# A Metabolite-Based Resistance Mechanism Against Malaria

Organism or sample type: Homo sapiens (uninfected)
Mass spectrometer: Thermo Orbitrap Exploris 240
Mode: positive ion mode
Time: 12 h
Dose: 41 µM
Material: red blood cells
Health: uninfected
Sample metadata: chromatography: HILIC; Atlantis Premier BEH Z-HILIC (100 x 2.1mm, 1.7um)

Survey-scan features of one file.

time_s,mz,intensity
364,257.147,2.7e5
364,358.233,2.1e5
364,346.233,2.0e5
366,184.090,2.1e5
366,177.135,9.8e4
367,305.206,2.0e5
367,190.107,5.3e4
368,190.132,1.5e5
369,218.138,5.1e4
370,194.117,3.9e5
370,241.146,8.0e4
371,193.020,3.0e5
371,177.135,1.5e5
371,176.122,6.9e4
371,224.128,5.9e4
372,176.139,4.1e5
372,190.143,3.0e5
372,152.054,1.8e5
372,160.097,5.7e4
373,192.123,3.8e5
373,188.132,1.8e5
373,146.117,1.2e5
373,226.084,5.9e4
374,133.032,3.3e5
374,130.159,3.3e5
374,146.165,1.8e5
374,155.069,1.4e5
374,254.175,7.6e4
374,162.076,7.4e4
374,166.086,6.2e4
375,190.143,4.0e5
375,104.053,1.7e5
375,208.100,1.4e5
375,203.223,1.3e5
375,158.068,1.2e5
375,60.055,5.5e4
375,89.107,5.3e4
375,170.117,3.5e5
375,88.075,2.0e5
375,278.116,1.7e5
375,276.155,1.7e5
375,72.081,1.5e5
375,258.127,1.5e5
375,138.048,1.4e5
375,109.063,8.5e4
375,707.490,7.5e4
375,212.106,7.4e4
376,132.102,5.7e5
376,177.125,7.9e4
376,218.094,7.4e4
376,84.081,5.3e4
377,388.316,6.8e4
378,150.112,2.1e5
378,202.143,1.2e5
378,145.133,7.7e4
378,166.086,6.4e4
379,174.112,2.0e5
379,146.113,1.7e5
380,194.117,4.8e5
380,130.159,3.6e5
381,146.125,7.9e4
381,238.143,6.1e4
383,87.044,1.1e5
385,184.985,3.7e5
385,146.113,3.3e5
385,195.091,5.6e4
385,146.141,5.2e4
386,251.069,1.9e5
386,188.123,8.3e4
387,130.159,4.2e5
387,195.122,3.6e5
387,146.111,8.6e4
388,146.122,2.1e5
388,146.124,5.2e4
388,88.075,2.3e5
388,214.143,1.5e5
389,184.985,3.3e5
395,83.060,2.1e5
395,115.086,7.6e4
396,194.117,5.1e5
397,232.110,3.7e5
397,241.146,9.4e4
401,130.159,4.0e5
401,158.117,1.2e5
401,212.106,7.0e4
401,375.321,8.1e4
401,172.097,5.5e4
402,168.069,1.5e5
402,241.147,1.1e5
403,241.161,1.6e5
403,100.112,1.4e5
403,189.987,1.0e5
403,168.113,8.6e4
403,174.013,8.6e4
403,230.138,6.3e4
404,278.116,3.6e5
404,184.985,3.6e5
404,83.060,1.9e5
404,242.151,1.1e5
404,273.999,6.7e4
404,243.158,5.8e4
404,341.012,5.5e4
405,79.021,1.9e5
405,217.154,7.9e4
406,88.075,3.2e5
406,245.185,2.9e5
406,241.162,1.2e5
407,79.021,1.7e5
407,374.301,1.3e5
407,274.102,6.4e4
408,148.097,1.0e5
409,194.138,2.4e5
409,144.957,1.0e5
409,708.510,6.3e4
409,310.062,5.3e4
410,184.985,3.4e5
410,160.099,2.7e5
410,588.211,6.9e4
411,162.112,3.4e5
411,182.117,1.7e5
411,447.342,6.7e4
411,202.053,5.0e4
412,276.155,2.8e5
412,104.070,1.4e5
412,122.099,1.2e5
412,190.979,6.5e4
413,242.991,7.4e4
413,167.012,6.3e4
413,733.254,6.1e4
413,261.038,5.2e4
413,118.089,8.5e4
413,220.011,5.9e4
414,200.121,1.5e5
414,230.113,1.4e5
414,160.092,1.3e5
414,160.090,7.1e4
415,116.070,2.7e5
415,114.066,2.3e5
415,125.107,6.4e4
415,219.145,5.9e4
415,368.219,5.1e4
416,204.134,4.9e5
416,88.075,4.5e5
416,203.132,1.4e5
416,100.075,8.0e4
417,194.117,5.0e5
417,194.138,4.6e5
417,184.985,3.7e5
417,184.133,1.3e5
417,204.103,8.3e4
418,218.150,4.4e5
418,172.133,3.1e5
418,70.065,1.8e5
418,221.092,8.5e4
418,362.228,8.1e4
419,83.060,2.0e5
419,185.128,1.4e5
419,241.094,9.2e4
419,100.075,9.1e4
420,90.055,1.7e5
420,225.121,1.4e5
421,132.102,4.2e5
422,188.128,5.0e5
422,106.086,2.1e5
425,175.144,4.5e5
425,175.109,1.0e5
425,146.081,4.5e5
425,120.084,3.1e5
425,212.068,6.3e4
425,176.008,5.6e4
425,225.126,5.3e4
425,294.154,5.0e4
426,170.970,2.0e5
426,158.092,1.9e5
426,196.094,1.5e5
426,174.108,1.4e5
426,186.943,8.9e4
427,74.078,5.4e5
427,278.116,1.5e5
427,160.034,1.1e5
427,218.993,5.2e4
428,120.084,3.4e5
428,601.318,1.3e5
428,123.091,5.1e4
429,188.128,4.2e5
430,74.078,3.5e5
430,203.223,3.4e5
430,228.159,9.0e4
430,241.147,8.1e4
430,263.136,5.3e4
431,170.117,1.8e5
432,188.128,5.1e5
432,194.117,4.7e5
432,195.122,3.1e5
432,115.123,2.7e5
432,388.316,6.5e4
433,113.107,3.1e5
434,69.045,7.2e4
435,130.159,4.5e5
436,132.102,4.3e5
